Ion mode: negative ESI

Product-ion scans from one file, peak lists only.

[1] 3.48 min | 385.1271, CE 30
m/z	137.022	367.116
int	79.5	100.0

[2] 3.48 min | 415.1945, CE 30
m/z	72.333	96.861
int	47.6	100.0

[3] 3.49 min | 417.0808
m/z	417.081
int	100.0

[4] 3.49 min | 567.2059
m/z	567.206
int	100.0

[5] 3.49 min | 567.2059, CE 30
m/z	72.453	96.861
int	61.4	100.0

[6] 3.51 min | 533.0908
m/z	533.091
int	100.0

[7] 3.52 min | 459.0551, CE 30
m/z	72.686	96.862	301.032	459.058
int	73.0	97.9	100.0	72.3

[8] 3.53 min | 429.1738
m/z	371.133	372.137	373.138	429.174
int	76.9	12.1	2.9	100.0

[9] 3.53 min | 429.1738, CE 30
m/z	96.860	153.017
int	82.0	100.0

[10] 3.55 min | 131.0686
m/z	131.069
int	100.0

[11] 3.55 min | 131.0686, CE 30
m/z	72.775	85.063	96.857	131.069
int	32.9	100.0	28.1	37.0

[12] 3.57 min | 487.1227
m/z	314.052	315.055	435.220	436.226	487.123
int	61.2	5.0	100.0	18.4	71.3

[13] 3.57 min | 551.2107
m/z	314.052	315.055	487.123	488.126	549.216	551.211
int	23.4	1.9	27.3	6.3	1.0	100.0

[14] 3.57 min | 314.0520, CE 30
m/z	238.045
int	100.0

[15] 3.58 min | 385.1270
m/z	385.127
int	100.0

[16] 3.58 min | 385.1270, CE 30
m/z	72.409	96.862
int	59.1	100.0

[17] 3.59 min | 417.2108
m/z	417.211
int	100.0

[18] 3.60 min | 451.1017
m/z	187.095	188.098	447.091	448.094	449.098	451.102
int	49.4	4.2	100.0	20.1	3.2	59.5

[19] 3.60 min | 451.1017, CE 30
m/z	96.861	341.065
int	100.0	26.3

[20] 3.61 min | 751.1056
m/z	147.042	148.045	165.053	166.056	207.064	208.067	229.046	273.037	495.160	497.165	498.167	751.106
int	69.1	4.7	84.4	5.5	100.0	9.6	2.5	4.2	2.9	5.2	1.2	11.4

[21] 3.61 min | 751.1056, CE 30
m/z	72.259	96.862
int	86.4	100.0

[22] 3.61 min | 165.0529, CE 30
m/z	72.991	96.967	119.047	147.042	165.052
int	12.6	1.3	16.8	100.0	27.4

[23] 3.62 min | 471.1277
m/z	471.128
int	100.0

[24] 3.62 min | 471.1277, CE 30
m/z	72.635	96.863
int	100.0	91.3

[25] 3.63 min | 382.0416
m/z	299.046	300.050	382.042
int	75.0	5.0	100.0

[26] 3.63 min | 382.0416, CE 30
m/z	96.861	169.011	285.040
int	23.4	33.5	100.0

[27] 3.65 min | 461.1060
m/z	415.195	416.197	461.106
int	100.0	19.3	36.0

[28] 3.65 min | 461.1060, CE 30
m/z	72.373	96.860
int	47.8	100.0

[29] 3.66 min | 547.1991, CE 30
m/z	72.198	96.861
int	59.9	100.0

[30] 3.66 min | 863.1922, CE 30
m/z	72.253	96.859
int	72.3	100.0

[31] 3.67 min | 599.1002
m/z	599.102
int	100.0

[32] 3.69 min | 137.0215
m/z	137.022
int	100.0

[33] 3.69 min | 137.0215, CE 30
m/z	93.032	96.857	96.864	137.022
int	100.0	19.7	9.0	13.4

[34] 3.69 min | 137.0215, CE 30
m/z	72.432	93.031	96.861
int	56.7	100.0	75.4

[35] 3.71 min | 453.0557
m/z	432.099	433.104	435.107	436.109	437.109	453.056
int	46.5	6.3	100.0	20.1	3.1	95.4

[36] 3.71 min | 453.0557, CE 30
m/z	125.021	169.011	453.054
int	44.7	67.3	100.0

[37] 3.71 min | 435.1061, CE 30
m/z	72.434	96.859	341.063	435.106
int	43.2	100.0	75.7	41.9

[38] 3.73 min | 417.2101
m/z	417.211
int	100.0

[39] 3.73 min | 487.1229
m/z	479.116	481.113	482.115	483.114	485.107	487.123
int	1.8	50.3	13.1	2.5	4.7	100.0

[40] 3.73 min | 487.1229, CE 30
m/z	161.021	179.032	251.053
int	60.2	100.0	51.9

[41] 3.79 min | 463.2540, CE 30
m/z	72.438	96.862	417.247
int	53.0	96.5	100.0

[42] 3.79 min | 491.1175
m/z	463.254	464.256	465.258	487.122	488.124	491.118
int	100.0	17.6	3.1	10.5	2.2	12.9

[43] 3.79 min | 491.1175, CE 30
m/z	183.026	491.118
int	100.0	29.5

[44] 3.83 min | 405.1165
m/z	405.116
int	100.0

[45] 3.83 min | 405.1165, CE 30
m/z	135.005	153.016
int	92.9	100.0

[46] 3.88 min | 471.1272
m/z	471.127
int	100.0

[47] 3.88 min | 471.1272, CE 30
m/z	72.385	96.862
int	72.6	100.0

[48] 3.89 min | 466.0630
m/z	349.185	350.189	466.063
int	12.4	2.0	100.0

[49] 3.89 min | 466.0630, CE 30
m/z	169.011
int	100.0

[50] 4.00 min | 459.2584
m/z	459.258
int	100.0

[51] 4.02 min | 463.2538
m/z	417.247	418.249	463.254
int	3.3	0.7	100.0

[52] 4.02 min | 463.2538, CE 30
m/z	96.861	417.246
int	22.3	100.0

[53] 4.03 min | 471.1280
m/z	471.128
int	100.0

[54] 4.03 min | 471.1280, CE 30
m/z	96.860	145.026	163.037	307.081
int	12.7	100.0	15.1	13.5

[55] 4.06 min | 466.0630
m/z	466.062
int	100.0

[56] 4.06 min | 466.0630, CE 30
m/z	96.861	169.011
int	53.6	100.0

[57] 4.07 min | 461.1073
m/z	461.107
int	100.0

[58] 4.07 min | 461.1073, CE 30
m/z	96.860	461.106
int	67.4	100.0

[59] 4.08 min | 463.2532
m/z	463.254
int	100.0

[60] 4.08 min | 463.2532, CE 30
m/z	72.366	96.856	96.863
int	94.4	77.3	100.0
